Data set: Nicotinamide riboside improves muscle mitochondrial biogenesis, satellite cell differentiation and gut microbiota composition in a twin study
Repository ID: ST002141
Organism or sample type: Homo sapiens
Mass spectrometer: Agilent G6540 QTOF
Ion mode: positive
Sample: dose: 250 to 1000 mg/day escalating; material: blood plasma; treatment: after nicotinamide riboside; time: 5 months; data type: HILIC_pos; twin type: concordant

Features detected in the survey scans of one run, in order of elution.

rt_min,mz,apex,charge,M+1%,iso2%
4.35,346.132,3.7e2,-,-,-
4.36,265.037,9.1e2,-,-,-
4.36,395.355,9.0e2,-,-,-
4.36,136.076,8.6e2,-,-,-
4.36,196.024,7.6e2,-,-,-
4.36,160.074,6.7e2,-,-,-
4.36,702.165,6.4e2,1,62,50
4.36,491.107,5.1e2,-,-,-
4.36,213.142,5.0e2,-,-,-
4.36,867.546,4.8e2,-,-,-
4.36,428.379,3.8e2,-,-,-
4.36,659.504,3.7e2,-,-,-
4.37,115.086,1.3e3,-,-,-
4.37,175.108,1.1e3,-,-,-
4.37,222.114,6.2e2,-,-,-
4.37,59.060,6.1e2,-,-,-
4.37,295.213,5.7e2,-,-,-
4.37,141.102,4.7e2,-,-,-
4.38,272.233,6.1e2,-,-,-
4.38,185.164,4.8e2,-,-,-
4.38,89.059,4.2e2,-,-,-
4.38,432.282,3.9e2,-,-,-
4.39,171.150,4.5e2,-,-,-
4.40,392.289,5.3e2,-,-,-
4.40,702.538,4.8e2,-,-,-
4.41,282.279,6.4e2,-,-,-
4.41,358.094,6.1e2,-,-,-
4.41,199.127,5.7e2,-,-,-
4.41,289.293,4.4e2,-,-,-
4.41,199.180,4.3e2,-,-,-
4.41,380.256,4.0e2,-,-,-
4.42,256.174,4.6e2,-,-,-
4.43,440.382,5.1e2,-,-,-
4.44,242.221,5.7e2,-,-,-
4.44,155.081,4.4e2,-,-,-
4.45,226.186,6.0e2,-,-,-
4.45,251.186,5.6e2,-,-,-
4.45,104.070,5.4e2,-,-,-
4.45,155.117,4.0e2,-,-,-
4.45,153.139,3.8e2,-,-,-
4.46,96.922,4.8e2,-,-,-
4.46,209.136,4.3e2,-,-,-
4.46,295.213,3.7e2,-,-,-
4.47,114.056,1.3e3,-,-,-
4.47,428.382,7.8e2,-,-,-
4.47,262.252,4.8e2,-,-,-
4.47,285.297,4.5e2,-,-,-
4.48,382.379,8.2e2,-,-,-
4.48,145.985,6.7e2,-,-,-
4.48,114.064,5.3e2,-,-,-
4.48,181.134,5.1e2,-,-,-
4.49,263.140,1.7e3,-,-,-
4.49,102.091,9.8e2,-,-,-
4.49,453.398,6.8e2,-,-,-
4.49,708.494,3.9e2,-,-,-
4.50,227.171,1.0e3,-,-,-
4.50,111.092,4.4e2,-,-,-
4.51,239.148,9.1e2,-,-,-
4.51,208.135,6.7e2,-,-,-
4.51,229.198,6.4e2,-,-,-
4.51,210.164,5.4e2,-,-,-
4.51,538.537,4.4e2,-,-,-
4.51,344.227,3.7e2,-,-,-
4.52,212.145,1.2e3,-,-,-
4.52,428.336,6.9e2,-,-,-
4.52,322.285,4.5e2,-,-,-
4.52,150.112,3.8e2,-,-,-
4.53,391.284,1.8e3,-,-,-
4.54,384.347,1.2e3,-,-,-
4.54,794.549,1.0e3,1,48,-
4.54,645.406,7.7e2,-,-,-
4.54,394.165,6.7e2,-,-,-
4.54,312.157,5.3e2,-,-,-
4.54,257.224,5.0e2,-,-,-
4.54,424.202,4.6e2,-,-,-
4.54,145.076,4.4e2,-,-,-
4.54,359.290,4.2e2,-,-,-
4.55,537.535,9.2e2,-,-,-
4.55,172.106,4.7e2,-,-,-
4.56,359.124,8.9e2,1,30,-
4.56,145.099,6.1e2,-,-,-
4.56,243.134,5.3e2,-,-,-
4.56,181.133,4.3e2,-,-,-
4.56,281.197,4.0e2,-,-,-
4.56,123.055,3.7e2,-,-,-
4.57,658.510,7.8e2,1,54,-
4.57,142.097,6.3e2,-,-,-
4.57,276.195,5.5e2,-,-,-
4.57,702.535,4.5e2,-,-,-
4.57,202.181,3.9e2,-,-,-
4.57,114.091,3.8e2,-,-,-
4.58,198.159,4.4e2,-,-,-
4.58,472.373,4.1e2,-,-,-
4.59,557.446,6.5e2,-,-,-
4.59,210.160,5.6e2,-,-,-
4.59,708.495,5.0e2,-,-,-
4.59,283.175,4.5e2,-,-,-
4.59,262.252,3.8e2,-,-,-
4.60,192.139,2.0e3,-,-,-
4.60,158.067,1.8e3,-,-,-
